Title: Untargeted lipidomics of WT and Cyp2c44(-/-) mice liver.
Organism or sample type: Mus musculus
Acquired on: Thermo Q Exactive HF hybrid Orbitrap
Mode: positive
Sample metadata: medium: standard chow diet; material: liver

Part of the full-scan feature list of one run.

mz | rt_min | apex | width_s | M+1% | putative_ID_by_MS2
392.2276 | 1.63 | 4.0e7 | 8 | 19 | C18H34NO8+
258.1700 | 1.63 | 1.5e7 | 8 | 13 |
306.1910 | 1.63 | 1.2e7 | 15 | 16 |
408.2225 | 1.65 | 1.5e7 | 9 | 21 | C18H34NO9+
288.1805 | 1.66 | 2.9e7 | 10 | 16 | C14H26NO5+
376.1963 | 1.66 | 1.1e7 | 16 | 17 |
246.1700 | 1.67 | 9.7e7 | 6 | 13 |
334.1860 | 1.67 | 8.9e7 | 6 | 17 | C15H28NO7+
229.1435 | 1.67 | 6.7e7 | 6 | 12 | C12H21O4+
211.1327 | 1.67 | 4.0e7 | 6 | 14 | C12H19O3+
364.2328 | 1.69 | 1.4e7 | 7 | 23 |
300.1805 | 1.69 | 1.3e7 | 7 | 17 | C15H26NO5+
360.2379 | 1.69 | 1.2e7 | 20 | 21 |
360.2014 | 1.70 | 1.4e7 | 20 | 22 | C17H30NO7+
302.1962 | 1.73 | 3.7e7 | 6 | 15 |
230.1751 | 1.73 | 1.2e7 | 5 | 14 |
304.1754 | 1.74 | 3.7e7 | 9 | 15 | C14H26NO6+
322.1861 | 1.74 | 2.2e7 | 6 | 15 | C14H28NO7+
358.2222 | 1.74 | 1.2e7 | 23 | 22 | C18H32NO6+
376.2328 | 1.78 | 2.7e7 | 13 | 20 | C18H34NO7+
380.2276 | 1.80 | 5.1e7 | 7 | 20 | C17H34NO8+
288.2168 | 1.80 | 2.0e7 | 5 | 16 | C15H30NO4+
271.1903 | 1.80 | 1.8e7 | 5 | 17 | C15H27O4+
274.2012 | 1.85 | 1.8e7 | 5 | 15 | C14H28NO4+
402.2483 | 1.85 | 1.3e7 | 32 | 21 |
318.1911 | 1.87 | 5.1e7 | 8 | 16 | C15H28NO6+
346.2222 | 1.88 | 2.0e7 | 9 | 19 | C17H32NO6+
420.2589 | 1.89 | 2.2e7 | 9 | 23 | C20H38NO8+
436.2538 | 1.89 | 1.4e7 | 30 | 23 | C20H38NO9+
255.1591 | 1.94 | 1.3e7 | 6 | 15 | C14H23O4+
404.2066 | 1.96 | 3.7e7 | 4 | 24 | C22H30NO6+
387.1801 | 1.96 | 1.5e7 | 4 | 27 |
253.1799 | 1.98 | 1.1e7 | 6 | 15 | C15H25O3+
362.2173 | 2.00 | 4.6e7 | 14 | 20 | C17H32NO7+
418.2432 | 2.00 | 2.1e7 | 21 | 22 |
452.2486 | 2.03 | 2.0e7 | 7 | 23 |
274.2741 | 2.04 | 1.7e7 | 3 | 17 |
400.2691 | 2.04 | 1.5e7 | 5 | 24 | C21H38NO6+
255.1954 | 2.08 | 2.1e7 | 8 | 16 | C15H27O3+
378.2120 | 2.12 | 6.7e7 | 7 | 19 | C17H32NO8+
378.2121 | 2.45 | 5.6e7 | 6 | 18 | C17H32NO8+
227.2006 | 2.51 | 1.7e7 | 8 | 14 |
362.2174 | 2.57 | 1.6e7 | 8 | 18 | C17H32NO7+
297.2426 | 3.06 | 1.8e7 | 9 | 20 | C18H33O3+
542.3237 | 3.30 | 2.3e7 | 8 | 31 | LPC 20:5, C28H48NO7P [M+H]+
294.2065 | 3.40 | 5.5e7 | 8 | 18 | C17H28NO3+
293.1749 | 3.62 | 1.6e7 | 7 | 19 | C17H25O4+
267.1721 | 3.70 | 1.2e7 | 10 | 14 |
494.3238 | 3.83 | 1.3e7 | 7 | 27 |
269.2475 | 3.86 | 3.5e7 | 6 | 19 | C17H33O2+
286.2741 | 3.86 | 1.6e7 | 7 | 18 | C17H36NO2+
295.2266 | 3.92 | 2.0e7 | 6 | 19 | C18H31O3+
590.3209 | 3.93 | 2.2e7 | 7 | 32 |
353.2319 | 3.93 | 1.5e7 | 9 | 21 |
568.3394 | 3.95 | 8.1e8 | 7 | 33 |
1135.6711 | 3.95 | 3.3e7 | 6 | 68 |
275.2004 | 4.02 | 1.7e7 | 5 | 18 | C18H27O2+
664.4636 | 4.04 | 1.3e7 | 6 | 42 | C34H66NO11+
620.4374 | 4.08 | 1.2e7 | 6 | 39 | C32H62NO10+
526.2918 | 4.09 | 3.9e8 | 6 | 31 | LPE 22:6, C27H44NO7P [M+H]+
1051.5786 | 4.09 | 1.9e7 | 6 | 60 |
494.3232 | 4.11 | 6.0e7 | 6 | 25 |
576.4100 | 4.11 | 1.4e7 | 4 | 30 |
1069.6243 | 4.13 | 1.2e7 | 5 | 64 |
544.3386 | 4.15 | 5.6e8 | 7 | 31 |
295.2265 | 4.15 | 1.8e7 | 6 | 19 |
1087.6714 | 4.15 | 1.3e7 | 7 | 66 |
532.3836 | 4.15 | 1.1e7 | 6 | 31 |
1111.6713 | 4.16 | 1.4e7 | 5 | 62 |
568.3393 | 4.18 | 3.6e8 | 6 | 33 |
452.2764 | 4.23 | 1.3e7 | 6 | 24 | LPE 16:1, C21H42NO7P [M+H]+
520.3388 | 4.25 | 7.9e8 | 7 | 29 | C26H51NO7P+
1039.6727 | 4.25 | 3.2e7 | 5 | 60 |
542.3205 | 4.25 | 1.1e7 | 7 | 30 | C26H50NO7P [M+Na]+
1045.6257 | 4.27 | 1.3e7 | 5 | 57 |
526.2914 | 4.30 | 1.8e8 | 6 | 30 |
502.2923 | 4.30 | 1.3e8 | 6 | 28 |
448.3413 | 4.30 | 1.5e7 | 6 | 26 | CAR 20:4, C27H45NO4 [M+H]+
442.3522 | 4.30 | 1.5e7 | 11 | 30 | CAR 18:1;O, C25H47NO5 [M+H]+
570.3553 | 4.37 | 6.4e7 | 5 | 34 |
544.3390 | 4.39 | 2.0e8 | 6 | 31 |
478.2923 | 4.41 | 6.8e7 | 7 | 25 |
424.3418 | 4.41 | 2.8e7 | 7 | 28 | C25H46NO4+
339.2894 | 4.43 | 1.7e7 | 7 | 24 |
356.3159 | 4.43 | 1.5e7 | 7 | 23 | C21H42NO3+
340.3209 | 4.43 | 1.3e7 | 10 | 22 |
528.3071 | 4.50 | 1.8e7 | 6 | 30 | LPE 22:5, C27H46NO7P [M+H]+
520.3388 | 4.52 | 4.0e8 | 5 | 29 |
502.2923 | 4.52 | 7.1e7 | 6 | 29 |
482.3237 | 4.57 | 4.2e7 | 6 | 26 |
300.2898 | 4.59 | 3.8e7 | 10 | 20 |
570.3557 | 4.59 | 1.8e7 | 6 | 34 |
478.2926 | 4.65 | 5.4e7 | 5 | 25 |
366.3366 | 4.67 | 6.8e7 | 5 | 25 |
546.3548 | 4.72 | 1.9e8 | 5 | 31 |
570.3560 | 4.77 | 2.0e7 | 5 | 32 | LPC 22:5, C30H52NO7P [M+H]+
508.3398 | 4.83 | 1.3e7 | 8 | 28 |
504.3087 | 4.85 | 1.7e7 | 6 | 28 | LPE 20:3, C25H46NO7P [M+H]+
284.3314 | 4.92 | 1.3e7 | 6 | 20 | C19H42N+
546.3548 | 4.94 | 5.8e7 | 5 | 31 |
